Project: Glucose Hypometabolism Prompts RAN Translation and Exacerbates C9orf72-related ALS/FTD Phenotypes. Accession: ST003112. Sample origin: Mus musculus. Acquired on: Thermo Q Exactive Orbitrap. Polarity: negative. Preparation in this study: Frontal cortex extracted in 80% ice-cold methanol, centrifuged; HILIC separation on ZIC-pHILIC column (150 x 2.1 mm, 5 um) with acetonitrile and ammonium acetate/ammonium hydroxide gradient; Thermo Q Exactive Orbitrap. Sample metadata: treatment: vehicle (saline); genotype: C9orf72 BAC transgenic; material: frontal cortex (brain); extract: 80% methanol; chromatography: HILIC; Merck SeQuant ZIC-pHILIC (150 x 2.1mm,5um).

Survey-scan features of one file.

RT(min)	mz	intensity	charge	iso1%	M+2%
11.47	383.051	2.1e5	-	-	-
11.47	316.048	9.6e4	-	-	-
11.47	442.971	8.4e4	-	-	-
11.47	143.071	8.1e4	-	-	-
11.47	428.040	7.1e4	-	-	-
11.47	421.023	6.0e4	-	-	-
11.47	441.051	6.0e4	-	-	-
11.47	406.950	5.5e4	-	-	-
11.47	271.105	3.2e4	-	-	-
11.47	315.096	2.7e4	-	-	-
11.47	388.975	2.5e4	-	-	-
11.49	302.099	2.4e5	-	-	-
11.49	129.056	1.9e5	-	-	-
11.49	372.980	1.5e5	-	-	-
11.49	239.177	1.1e5	-	-	-
11.49	390.070	9.3e4	-	-	-
11.49	460.025	7.0e4	-	-	-
11.49	220.028	6.4e4	-	-	-
11.49	230.007	6.2e4	-	-	-
11.49	116.983	3.0e4	-	-	-
11.49	72.009	2.5e4	-	-	-
11.51	265.067	1.9e5	-	-	-
11.51	386.096	1.7e5	-	-	-
11.51	310.963	1.6e5	-	-	-
11.51	125.024	1.4e5	-	-	-
11.51	394.098	1.4e5	-	-	-
11.51	83.014	8.7e4	-	-	-
11.51	377.996	8.6e4	-	-	-
11.51	356.952	8.3e4	-	-	-
11.51	229.083	8.1e4	-	-	-
11.51	267.072	8.0e4	-	-	-
11.51	230.067	5.8e4	-	-	-
11.53	418.068	3.1e5	1	9	-
11.53	154.012	1.6e5	-	-	-
11.53	131.822	1.4e5	-	-	-
11.53	221.024	1.4e5	-	-	-
11.53	269.088	1.2e5	-	-	-
11.53	192.988	1.1e5	-	-	-
11.53	285.979	1.0e5	-	-	-
11.53	288.053	1.0e5	-	-	-
11.53	399.009	9.5e4	-	-	-
11.53	333.004	9.0e4	-	-	-
11.53	210.033	7.5e4	-	-	-
11.53	244.959	6.0e4	-	-	-
11.53	294.006	5.8e4	-	-	-
11.53	422.955	5.5e4	-	-	-
11.53	229.998	5.5e4	-	-	-
11.53	123.045	3.1e4	-	-	-
11.53	380.989	3.0e4	-	-	-
11.53	325.060	2.8e4	-	-	-
11.53	268.936	2.7e4	-	-	-
11.53	254.006	2.4e4	-	-	-
11.55	231.135	3.0e5	-	-	-
11.55	299.034	2.3e5	-	-	-
11.55	251.052	2.3e5	-	-	-
11.55	342.911	1.8e5	-	-	-
11.55	165.040	1.8e5	-	-	-
11.55	132.040	1.4e5	-	-	-
11.55	189.962	1.2e5	1	23	-
11.55	344.968	1.1e5	-	-	-
11.55	377.011	9.4e4	-	-	-
11.55	321.999	8.3e4	-	-	-
11.55	110.036	7.4e4	-	-	-
11.55	440.051	6.9e4	-	-	-
11.55	159.030	6.9e4	-	-	-
11.55	330.059	6.8e4	-	-	-
11.55	321.022	6.3e4	-	-	-
11.55	426.986	5.7e4	-	-	-
11.55	615.154	5.2e4	-	-	-
11.55	334.970	4.6e4	-	-	-
11.55	89.045	2.9e4	-	-	-
11.55	120.012	2.5e4	-	-	-
11.57	397.079	3.1e5	1	17	-
11.57	395.063	2.5e5	-	-	-
11.57	369.025	1.3e5	-	-	-
11.57	314.994	1.3e5	-	-	-
11.57	232.082	1.3e5	-	-	-
11.57	112.004	1.2e5	-	-	-
11.57	264.933	1.1e5	-	-	-
11.57	283.944	1.1e5	-	-	-
11.57	300.996	9.2e4	-	-	-
11.57	394.067	9.0e4	-	-	-
11.57	190.959	8.1e4	-	-	-
11.57	222.062	7.2e4	-	-	-
11.57	298.037	6.6e4	-	-	-
11.57	267.939	6.2e4	-	-	-
11.57	190.007	4.6e4	-	-	-
11.57	469.077	2.5e4	-	-	-
11.57	247.970	2.3e4	-	-	-
11.59	580.121	1.7e5	-	-	-
11.59	366.108	1.6e5	-	-	-
11.59	123.009	1.0e5	-	-	-
11.59	143.108	9.7e4	-	-	-
11.59	283.029	9.3e4	-	-	-
11.59	378.072	8.9e4	-	-	-
11.59	221.066	8.5e4	-	-	-
11.59	361.007	8.5e4	-	-	-
11.59	312.093	7.3e4	-	-	-
11.59	118.023	6.4e4	-	-	-
11.59	385.030	6.4e4	-	-	-
